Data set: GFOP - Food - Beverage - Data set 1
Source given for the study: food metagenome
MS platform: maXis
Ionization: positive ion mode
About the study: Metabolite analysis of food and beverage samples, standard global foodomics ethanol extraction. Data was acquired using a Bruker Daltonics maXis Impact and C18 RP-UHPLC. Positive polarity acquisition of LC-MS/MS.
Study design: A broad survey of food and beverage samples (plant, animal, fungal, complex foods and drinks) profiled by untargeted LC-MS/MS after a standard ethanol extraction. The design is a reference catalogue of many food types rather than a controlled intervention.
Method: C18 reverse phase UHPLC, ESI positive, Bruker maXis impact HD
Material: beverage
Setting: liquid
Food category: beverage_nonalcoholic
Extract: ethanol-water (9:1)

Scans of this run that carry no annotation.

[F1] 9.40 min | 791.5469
133.085=1,
184.073=15,
185.075=1,
307.257=1,
309.278=2,
310.282=1,
311.293=6,
312.298=7,
313.301=3,
605.550=2,
606.550=1,
788.524=1,
788.594=1,
791.547=100

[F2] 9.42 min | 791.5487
133.087=2,
184.073=34,
185.079=2,
199.132=1,
309.279=5,
311.293=6,
312.299=7,
313.301=2,
337.309=2,
605.550=3,
787.509=2,
788.520=4,
789.515=2,
791.549=100

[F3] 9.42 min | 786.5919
89.059=2,
124.999=3,
133.086=7,
177.112=2,
184.073=100,
185.078=4,
307.265=2,
309.276=5,
311.295=65,
312.297=17,
603.535=2,
605.552=2,
784.581=6,
786.589=6

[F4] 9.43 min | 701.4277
133.085=7,
165.090=3,
199.133=29,
200.137=4,
309.279=33,
310.282=6,
311.293=100,
312.296=28,
313.301=4,
601.519=15,
602.525=8,
698.534=6,
699.471=26,
701.426=63

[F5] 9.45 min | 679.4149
108.084=2,
109.100=6,
117.092=4,
133.087=8,
175.130=2,
199.092=2,
199.133=38,
200.134=6,
309.278=43,
310.284=12,
311.294=47,
312.298=9,
589.315=2,
679.411=100

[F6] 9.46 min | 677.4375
99.044=6,
109.101=7,
117.091=7,
133.085=11,
199.133=89,
200.135=10,
273.220=8,
309.278=100,
310.281=22,
311.294=46,
312.298=13,
576.506=43,
577.513=12,
675.431=12

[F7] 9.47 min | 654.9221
89.058=2,
109.101=5,
133.087=7,
135.115=2,
173.122=2,
177.111=3,
199.132=40,
200.137=6,
309.279=44,
310.282=11,
311.295=100,
312.298=22,
313.303=2,
637.496=2

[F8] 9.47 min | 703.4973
199.133=12,
309.277=9,
311.295=5,
312.298=7,
313.308=4,
524.469=7,
602.527=5,
699.471=5,
699.977=27,
700.479=21,
701.430=14,
701.479=8,
701.935=7,
703.497=100

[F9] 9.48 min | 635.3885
109.101=5,
133.085=2,
155.110=2,
173.123=2,
199.133=35,
200.135=3,
265.252=2,
309.280=41,
310.284=10,
311.292=25,
312.303=2,
635.387=100

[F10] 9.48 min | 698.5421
123.116=19,
199.132=37,
309.280=41,
311.295=100,
312.301=24,
505.327=19,
563.375=21,
575.500=33,
597.483=37,
599.504=44,
601.517=53,
602.517=18,
695.425=20,
696.465=15

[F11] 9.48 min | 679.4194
108.086=7,
109.103=7,
117.092=8,
137.107=8,
157.122=8,
175.136=7,
199.133=77,
200.134=13,
309.277=100,
310.286=10,
311.294=22,
578.515=8,
677.446=8,
679.419=27

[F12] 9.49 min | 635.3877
99.043=1,
109.101=4,
177.110=1,
187.153=1,
199.133=26,
200.138=4,
231.179=1,
257.223=2,
265.253=1,
309.280=32,
310.283=9,
311.294=7,
312.293=1,
635.388=100

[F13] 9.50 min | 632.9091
109.100=8,
121.103=4,
133.086=5,
173.115=6,
177.111=4,
199.132=73,
200.134=11,
257.221=3,
265.252=7,
309.280=100,
310.282=16,
311.276=4,
630.411=4

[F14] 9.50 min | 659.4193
109.103=3,
155.106=2,
199.133=39,
200.137=4,
309.279=31,
310.281=8,
657.397=19,
657.906=16,
659.416=100

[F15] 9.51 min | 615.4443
199.133=13,
200.138=2,
309.279=14,
310.287=3,
312.300=2,
540.002=1,
612.920=2,
613.254=2,
613.375=100,
613.876=59,
615.445=69

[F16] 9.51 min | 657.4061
109.105=13,
199.100=10,
199.133=100,
200.137=10,
201.138=5,
309.278=96,
310.284=31,
311.291=29,
654.721=5,
655.451=7

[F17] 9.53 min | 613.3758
109.103=5,
199.133=33,
200.136=4,
223.062=2,
309.278=40,
310.284=10,
311.293=12,
312.302=3,
355.069=3,
613.376=100

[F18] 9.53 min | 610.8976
109.102=12,
199.133=100,
200.137=12,
309.280=95,
310.284=18,
311.293=19,
355.066=6,
359.041=5

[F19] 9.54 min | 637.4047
95.085=2,
109.102=4,
149.129=2,
199.133=28,
200.134=5,
213.155=2,
257.226=2,
309.281=33,
310.285=8,
393.212=3,
635.390=8,
635.890=8,
637.403=100

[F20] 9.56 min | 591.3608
109.102=9,
199.133=61,
309.278=57,
310.280=25,
591.360=100

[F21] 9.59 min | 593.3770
95.084=2,
109.103=4,
199.132=13,
200.133=3,
309.280=21,
310.279=3,
337.316=2,
338.316=2,
591.355=2,
591.865=2,
593.376=100

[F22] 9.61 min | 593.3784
199.131=19,
309.282=25,
310.286=5,
591.359=12,
591.877=9,
593.378=100

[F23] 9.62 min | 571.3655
165.091=4,
199.130=8,
309.279=17,
310.281=5,
571.365=100

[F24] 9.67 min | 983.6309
133.087=5,
177.112=3,
199.133=27,
200.138=4,
237.000=2,
263.236=4,
307.263=17,
308.262=2,
309.279=30,
310.283=11,
979.626=2,
980.104=2,
980.633=3,
983.628=100

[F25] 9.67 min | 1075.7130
133.085=22,
199.133=41,
200.136=8,
263.238=7,
283.265=8,
307.264=34,
308.266=11,
309.280=31,
310.284=15,
1071.680=12,
1071.754=8,
1072.686=12,
1073.684=11,
1075.713=100

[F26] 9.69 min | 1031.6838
133.086=4,
199.132=20,
200.138=6,
263.235=3,
307.266=17,
308.268=4,
309.278=19,
310.283=11,
1027.657=3,
1027.731=5,
1028.665=6,
1028.707=7,
1029.677=3,
1031.686=100

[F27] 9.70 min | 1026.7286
133.085=12,
177.113=7,
199.134=87,
200.137=15,
283.262=6,
307.264=37,
308.265=9,
309.279=100,
310.281=20,
325.275=5,
949.077=4,
1024.638=6,
1024.691=6,
1026.725=25

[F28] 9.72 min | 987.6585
133.086=5,
177.111=3,
199.134=17,
200.136=6,
307.261=18,
308.267=5,
309.279=19,
310.282=11,
983.632=3,
983.703=3,
984.632=5,
984.689=6,
985.640=3,
987.660=100

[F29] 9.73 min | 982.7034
133.086=23,
177.113=9,
199.133=94,
200.135=10,
263.239=8,
282.278=10,
307.264=41,
308.272=10,
309.279=100,
310.282=25,
325.274=6,
575.505=9,
979.634=8,
982.708=26

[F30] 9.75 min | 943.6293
133.085=4,
165.092=5,
199.134=16,
200.133=6,
307.262=14,
308.267=4,
309.280=18,
310.282=9,
453.373=2,
939.684=4,
940.607=5,
940.684=2,
941.644=2,
943.633=100

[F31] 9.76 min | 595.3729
339.325=15,
340.331=5,
595.373=100

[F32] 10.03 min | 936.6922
133.085=19,
165.092=6,
177.112=6,
245.225=13,
263.237=18,
307.261=100,
308.269=29,
309.278=14,
655.441=9,
701.391=20,
745.417=8,
796.059=6,
932.659=6,
936.686=93

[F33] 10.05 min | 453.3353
187.036=100,
188.038=11,
453.333=29

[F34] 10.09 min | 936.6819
133.087=13,
177.110=7,
199.133=6,
245.227=9,
263.233=14,
307.263=100,
308.266=23,
309.276=15,
311.292=6,
655.439=6,
701.396=19,
702.401=8,
745.422=10,
936.686=72

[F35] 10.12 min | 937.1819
89.062=9,
133.085=17,
177.113=7,
199.134=14,
245.226=11,
263.239=11,
307.263=100,
308.267=24,
309.278=24,
311.294=11,
701.393=19,
702.397=7,
745.419=12,
937.189=74

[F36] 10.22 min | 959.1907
133.087=12,
165.092=12,
177.113=8,
245.226=13,
263.237=18,
307.264=100,
308.267=27,
309.279=21,
443.389=11,
516.440=15,
528.443=8,
745.422=15,
956.799=7,
959.204=59

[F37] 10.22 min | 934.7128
89.061=6,
133.087=16,
245.226=10,
263.238=19,
307.264=100,
308.266=20,
309.278=11,
701.392=20,
745.415=9,
746.420=6,
795.562=6,
931.988=7,
932.321=8,
932.655=7

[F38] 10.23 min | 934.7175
133.086=16,
144.076=5,
147.116=5,
177.112=7,
245.227=10,
263.236=14,
307.263=100,
308.266=26,
309.277=11,
701.394=18,
702.402=6,
745.423=8,
931.980=7,
932.653=6

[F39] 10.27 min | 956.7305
133.086=17,
177.110=6,
245.224=9,
263.237=14,
282.280=8,
283.263=7,
307.263=100,
308.269=18,
309.276=13,
516.438=10,
528.445=9,
745.421=21,
953.225=6,
953.704=8

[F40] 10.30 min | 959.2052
133.086=13,
165.089=11,
177.111=8,
179.105=7,
245.226=7,
263.236=13,
307.263=100,
308.267=24,
309.279=19,
443.386=10,
516.440=14,
528.440=13,
745.416=18,
959.200=57

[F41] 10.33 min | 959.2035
89.060=8,
133.086=12,
165.092=9,
245.226=9,
263.236=14,
307.263=100,
308.265=20,
309.278=12,
443.390=6,
516.441=9,
528.444=6,
745.422=19,
746.422=6,
959.200=46

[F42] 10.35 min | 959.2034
133.086=11,
165.091=10,
177.112=10,
227.199=11,
263.236=12,
307.263=100,
308.267=20,
309.276=25,
443.390=7,
516.439=13,
528.438=7,
745.416=13,
746.418=7,
959.204=52

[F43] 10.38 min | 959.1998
133.085=12,
165.091=9,
227.199=18,
245.228=8,
263.236=10,
307.263=100,
308.267=26,
309.277=24,
310.281=6,
516.442=9,
528.442=9,
745.417=14,
789.443=8,
959.202=51

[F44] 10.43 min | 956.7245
89.061=6,
133.086=14,
165.089=6,
177.111=6,
227.201=8,
245.226=12,
263.236=15,
307.264=100,
308.267=25,
309.278=24,
516.437=6,
528.436=7,
745.422=12,
789.450=5

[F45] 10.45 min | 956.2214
133.086=13,
165.091=6,
177.113=6,
227.201=7,
245.226=8,
263.237=16,
307.263=100,
308.267=20,
309.279=21,
310.285=6,
516.441=6,
528.443=7,
745.423=12,
789.442=5

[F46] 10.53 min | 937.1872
89.061=8,
109.102=5,
133.086=13,
245.227=10,
263.238=20,
307.263=100,
308.267=26,
309.278=11,
701.390=22,
702.395=9,
745.419=17,
856.540=5,
857.034=6,
937.190=86

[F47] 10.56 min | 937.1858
133.085=10,
165.091=5,
177.112=6,
245.225=11,
263.235=13,
307.263=100,
308.266=22,
309.277=8,
585.485=5,
655.438=5,
701.393=19,
702.395=8,
745.422=13,
937.188=86

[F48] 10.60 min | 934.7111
109.102=5,
133.085=8,
177.112=6,
245.225=9,
263.236=16,
283.266=5,
307.263=100,
308.266=23,
309.277=9,
504.330=5,
701.393=20,
702.394=7,
745.421=11,
932.320=5

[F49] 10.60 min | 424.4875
149.097=7,
163.109=5,
165.090=45,
175.110=6,
177.091=11,
191.108=10,
205.122=8,
219.136=9,
233.154=4,
424.488=100

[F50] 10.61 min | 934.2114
89.059=5,
133.087=12,
177.112=6,
245.225=6,
263.236=15,
283.263=5,
307.263=100,
308.266=22,
309.276=11,
504.330=6,
701.394=21,
702.396=5,
745.420=10,
796.062=5

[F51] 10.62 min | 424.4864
137.096=6,
149.097=5,
159.114=4,
163.076=5,
163.113=12,
165.091=47,
173.136=5,
177.089=16,
191.106=14,
205.119=11,
233.155=6,
422.209=5,
424.487=100

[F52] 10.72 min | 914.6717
89.061=5,
95.086=3,
109.100=4,
133.086=13,
177.111=6,
245.224=9,
263.237=15,
264.242=4,
307.262=100,
308.267=18,
309.277=13,
657.365=6,
701.395=7,
914.672=19

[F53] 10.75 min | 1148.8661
89.061=4,
133.086=10,
177.111=4,
195.123=3,
245.226=6,
263.236=17,
264.241=4,
281.250=3,
289.252=3,
307.262=100,
308.265=22,
309.277=10,
1095.697=6,
1096.703=3

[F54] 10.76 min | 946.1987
89.060=6,
133.086=10,
165.090=9,
166.091=5,
177.114=6,
245.228=7,
263.236=11,
307.262=100,
308.267=17,
309.277=14,
453.372=4,
745.418=10,
746.422=6,
946.194=19

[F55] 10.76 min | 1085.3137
89.060=4,
133.086=11,
177.113=7,
245.227=9,
255.231=3,
263.237=20,
264.243=3,
307.263=100,
308.265=21,
309.276=13,
310.284=4,
963.622=8,
964.619=4,
1085.305=24

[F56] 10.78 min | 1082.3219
89.062=4,
133.086=11,
177.112=4,
239.147=3,
245.227=8,
263.235=20,
264.240=3,
307.262=100,
308.266=28,
309.277=13,
963.616=5,
964.623=3,
1078.739=3,
1079.060=3

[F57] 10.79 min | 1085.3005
133.086=13,
144.078=3,
177.112=5,
195.122=5,
239.148=5,
245.225=10,
263.237=17,
307.262=100,
308.266=26,
309.275=16,
919.600=4,
963.622=8,
964.632=4,
1085.306=27

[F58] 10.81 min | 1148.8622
133.087=12,
177.112=5,
239.149=4,
245.225=10,
263.237=17,
264.239=4,
281.248=4,
283.173=3,
307.263=100,
308.267=19,
309.275=8,
311.296=3,
1095.698=5,
1096.714=5

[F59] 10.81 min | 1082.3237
89.060=3,
133.086=13,
177.111=7,
245.223=6,
263.237=14,
264.242=3,
281.249=3,
283.175=3,
307.263=100,
308.267=21,
309.278=10,
963.622=5,
964.623=4,
1079.067=4

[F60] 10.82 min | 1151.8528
89.061=4,
97.102=3,
133.087=11,
177.112=5,
245.226=8,
263.236=20,
281.243=4,
307.263=100,
308.267=24,
309.278=10,
341.228=3,
1095.699=10,
1096.708=6,
1151.845=27
